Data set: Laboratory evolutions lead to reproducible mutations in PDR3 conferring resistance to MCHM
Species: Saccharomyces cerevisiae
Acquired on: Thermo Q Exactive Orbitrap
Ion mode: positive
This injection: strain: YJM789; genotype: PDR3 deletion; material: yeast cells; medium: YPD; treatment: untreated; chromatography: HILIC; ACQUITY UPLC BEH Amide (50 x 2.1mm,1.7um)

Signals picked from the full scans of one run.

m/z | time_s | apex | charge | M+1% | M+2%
332.207 | 23 | 1.4e5 | - | - | -
380.228 | 23 | 1.3e5 | - | - | -
260.067 | 23 | 1.2e5 | - | - | -
221.092 | 23 | 1.2e5 | - | - | -
418.280 | 23 | 1.1e5 | - | - | -
103.070 | 23 | 1.1e5 | - | - | -
464.286 | 23 | 9.4e4 | - | - | -
388.269 | 23 | 9.4e4 | - | - | -
450.379 | 23 | 8.9e4 | - | - | -
416.264 | 23 | 8.6e4 | - | - | -
388.233 | 23 | 8.0e4 | - | - | -
97.040 | 24 | 2.2e6 | - | - | -
201.233 | 24 | 1.2e6 | - | - | -
128.144 | 24 | 2.8e5 | - | - | -
548.379 | 24 | 1.8e5 | - | - | -
190.993 | 24 | 1.7e5 | - | - | -
234.035 | 24 | 1.5e5 | - | - | -
151.062 | 24 | 1.5e5 | - | - | -
191.978 | 24 | 1.2e5 | - | - | -
478.302 | 24 | 1.1e5 | - | - | -
406.280 | 24 | 1.0e5 | - | - | -
462.271 | 24 | 8.6e4 | - | - | -
476.285 | 24 | 8.4e4 | - | - | -
183.102 | 24 | 7.3e4 | - | - | -
199.108 | 25 | 2.0e6 | 1 | 9 | -
241.170 | 25 | 7.1e5 | - | - | -
213.124 | 25 | 6.2e5 | - | - | -
173.092 | 25 | 2.3e5 | - | - | -
80.994 | 25 | 1.7e5 | - | - | -
167.155 | 26 | 1.0e6 | - | - | -
242.150 | 26 | 5.1e5 | - | - | -
205.170 | 26 | 4.1e5 | - | - | -
158.191 | 26 | 1.4e5 | - | - | -
540.447 | 26 | 1.1e5 | - | - | -
244.227 | 26 | 1.0e5 | - | - | -
244.206 | 26 | 9.2e4 | - | - | -
426.270 | 26 | 8.7e4 | - | - | -
706.437 | 26 | 8.0e4 | - | - | -
213.139 | 26 | 2.3e6 | 1 | 16 | -
190.108 | 26 | 1.4e6 | 1 | 9 | -
430.244 | 26 | 1.1e6 | - | - | -
211.127 | 26 | 6.0e5 | - | - | -
214.119 | 26 | 4.9e5 | - | - | -
218.103 | 26 | 3.2e5 | - | - | -
244.264 | 26 | 3.1e5 | - | - | -
280.181 | 26 | 3.1e5 | - | - | -
115.051 | 26 | 2.6e5 | - | - | -
330.337 | 26 | 1.7e5 | - | - | -
189.139 | 26 | 1.3e5 | - | - | -
249.054 | 26 | 1.2e5 | - | - | -
466.374 | 26 | 1.1e5 | - | - | -
374.254 | 26 | 1.1e5 | - | - | -
436.254 | 26 | 1.0e5 | - | - | -
334.295 | 26 | 1.0e5 | - | - | -
164.144 | 26 | 1.0e5 | - | - | -
422.275 | 26 | 8.3e4 | - | - | -
191.155 | 27 | 1.8e6 | 1 | 13 | -
266.165 | 27 | 1.1e6 | - | - | -
277.086 | 27 | 4.7e5 | - | - | -
197.111 | 27 | 4.0e5 | - | - | -
215.155 | 27 | 2.2e5 | - | - | -
235.039 | 27 | 1.3e5 | - | - | -
262.181 | 27 | 9.5e4 | - | - | -
199.123 | 28 | 2.2e6 | - | - | -
177.139 | 28 | 1.3e6 | - | - | -
171.077 | 28 | 8.5e5 | - | - | -
252.150 | 28 | 5.1e5 | - | - | -
271.181 | 28 | 3.8e5 | - | - | -
122.925 | 28 | 3.0e5 | - | - | -
119.046 | 28 | 1.9e5 | - | - | -
144.081 | 28 | 1.5e5 | - | - | -
100.040 | 28 | 1.4e5 | - | - | -
144.175 | 28 | 1.4e5 | - | - | -
358.368 | 28 | 1.4e5 | - | - | -
106.951 | 28 | 1.3e5 | - | - | -
336.167 | 28 | 1.0e5 | - | - | -
117.066 | 28 | 8.3e4 | - | - | -
257.165 | 29 | 1.9e6 | 1 | 18 | -
201.087 | 29 | 1.0e6 | - | - | -
195.077 | 29 | 8.7e5 | - | - | -
183.095 | 29 | 3.8e5 | - | - | -
201.139 | 29 | 3.0e5 | - | - | -
226.119 | 29 | 2.9e5 | - | - | -
194.154 | 29 | 2.3e5 | - | - | -
150.128 | 29 | 1.8e5 | - | - | -
356.353 | 29 | 1.5e5 | - | - | -
182.191 | 29 | 1.4e5 | - | - | -
292.044 | 29 | 1.2e5 | - | - | -
318.166 | 29 | 1.0e5 | - | - | -
340.148 | 29 | 9.8e4 | - | - | -
127.051 | 29 | 9.2e4 | - | - | -
185.108 | 30 | 1.1e6 | - | - | -
223.181 | 30 | 3.8e5 | - | - | -
273.160 | 30 | 2.2e5 | - | - | -
326.171 | 30 | 1.9e5 | - | - | -
152.120 | 30 | 1.7e5 | - | - | -
83.059 | 30 | 1.1e5 | - | - | -
289.163 | 30 | 9.7e4 | - | - | -
245.051 | 30 | 9.2e4 | - | - | -
384.296 | 30 | 8.7e4 | - | - | -
595.361 | 30 | 8.1e4 | - | - | -
198.186 | 30 | 8.0e4 | - | - | -
184.064 | 30 | 2.5e6 | - | - | -
265.191 | 30 | 7.7e5 | - | - | -
144.139 | 30 | 6.0e5 | - | - | -
228.233 | 30 | 5.0e5 | - | - | -
180.139 | 30 | 3.8e5 | - | - | -
153.139 | 30 | 3.6e5 | - | - | -
173.071 | 30 | 2.3e5 | - | - | -
219.098 | 30 | 1.8e5 | - | - | -
175.123 | 30 | 1.7e5 | - | - | -
148.112 | 30 | 1.6e5 | - | - | -
181.097 | 30 | 1.5e5 | - | - | -
326.378 | 30 | 1.1e5 | - | - | -
432.296 | 30 | 8.5e4 | - | - | -
314.196 | 30 | 7.2e4 | - | - | -
206.046 | 31 | 1.0e6 | - | - | -
245.096 | 31 | 9.6e5 | 1 | 13 | -
187.123 | 31 | 7.8e5 | - | - | -
253.093 | 31 | 6.7e5 | - | - | -
209.165 | 31 | 5.1e5 | - | - | -
267.078 | 31 | 5.1e5 | - | - | -
275.075 | 31 | 2.8e5 | - | - | -
276.135 | 31 | 2.3e5 | - | - | -
116.144 | 31 | 2.3e5 | - | - | -
121.065 | 31 | 2.2e5 | - | - | -
195.095 | 31 | 2.1e5 | - | - | -
259.181 | 31 | 2.1e5 | - | - | -
178.993 | 31 | 1.9e5 | - | - | -
290.153 | 31 | 1.6e5 | - | - | -
247.112 | 31 | 1.1e5 | - | - | -
151.097 | 31 | 1.0e5 | - | - | -
320.287 | 31 | 1.0e5 | - | - | -
348.238 | 31 | 8.7e4 | - | - | -
494.296 | 31 | 8.6e4 | - | - | -
227.103 | 32 | 2.2e6 | 1 | 10 | -
251.176 | 32 | 5.1e5 | - | - | -
245.165 | 32 | 5.1e5 | - | - | -
368.292 | 32 | 3.7e5 | - | - | -
134.097 | 32 | 2.0e5 | - | - | -
157.170 | 32 | 1.7e5 | - | - | -
239.225 | 32 | 1.2e5 | - | - | -
217.065 | 32 | 1.2e5 | - | - | -
434.275 | 32 | 1.2e5 | - | - | -
158.060 | 32 | 1.1e5 | - | - | -
103.125 | 32 | 9.4e4 | - | - | -
410.275 | 32 | 8.9e4 | - | - | -
117.111 | 32 | 8.3e4 | - | - | -
129.139 | 32 | 7.8e4 | - | - | -
173.108 | 33 | 8.7e5 | - | - | -
181.080 | 33 | 6.4e5 | - | - | -
138.115 | 33 | 6.0e5 | - | - | -
175.072 | 33 | 5.5e5 | - | - | -
138.105 | 33 | 2.7e5 | - | - | -
171.113 | 33 | 2.3e5 | - | - | -
158.045 | 33 | 2.1e5 | - | - | -
166.123 | 33 | 2.1e5 | - | - | -
219.036 | 33 | 2.0e5 | - | - | -
249.085 | 33 | 1.7e5 | - | - | -
393.210 | 33 | 9.7e4 | - | - | -
178.134 | 34 | 2.0e6 | 1 | 11 | -
139.123 | 34 | 1.3e6 | - | - | -
189.087 | 34 | 1.0e6 | - | - | -
211.069 | 34 | 7.2e5 | - | - | -
460.254 | 34 | 1.3e5 | - | - | -
172.061 | 34 | 1.1e5 | - | - | -
174.055 | 34 | 8.0e4 | - | - | -
140.053 | 34 | 9.4e5 | - | - | -
293.113 | 34 | 5.6e5 | - | - | -
195.150 | 34 | 5.4e5 | - | - | -
237.160 | 34 | 4.8e5 | - | - | -
221.092 | 34 | 2.4e5 | - | - | -
83.064 | 34 | 1.4e5 | - | - | -
155.129 | 34 | 9.2e4 | - | - | -
215.118 | 35 | 1.7e6 | 1 | 15 | -
122.097 | 35 | 9.5e5 | - | - | -
124.100 | 35 | 6.1e5 | - | - | -
200.107 | 35 | 6.1e5 | - | - | -
208.064 | 35 | 5.4e5 | - | - | -
243.098 | 35 | 4.1e5 | - | - | -
231.150 | 35 | 3.8e5 | - | - | -
211.123 | 35 | 3.8e5 | - | - | -
230.046 | 35 | 3.7e5 | - | - | -
108.081 | 35 | 3.0e5 | - | - | -
136.100 | 35 | 2.5e5 | - | - | -
152.107 | 35 | 2.3e5 | - | - | -
157.097 | 35 | 2.2e5 | - | - | -
167.064 | 35 | 2.2e5 | - | - | -
246.170 | 35 | 2.1e5 | - | - | -
154.134 | 35 | 2.1e5 | - | - | -
169.097 | 35 | 1.8e5 | - | - | -
161.108 | 35 | 1.8e5 | - | - | -
136.112 | 35 | 1.7e5 | - | - | -
120.081 | 35 | 1.4e5 | - | - | -
144.066 | 35 | 1.3e5 | - | - | -
306.264 | 35 | 1.1e5 | - | - | -
207.150 | 35 | 9.9e4 | - | - | -
159.092 | 36 | 1.4e6 | 1 | 10 | -
125.108 | 36 | 1.3e6 | - | - | -
205.065 | 36 | 7.9e5 | - | - | -
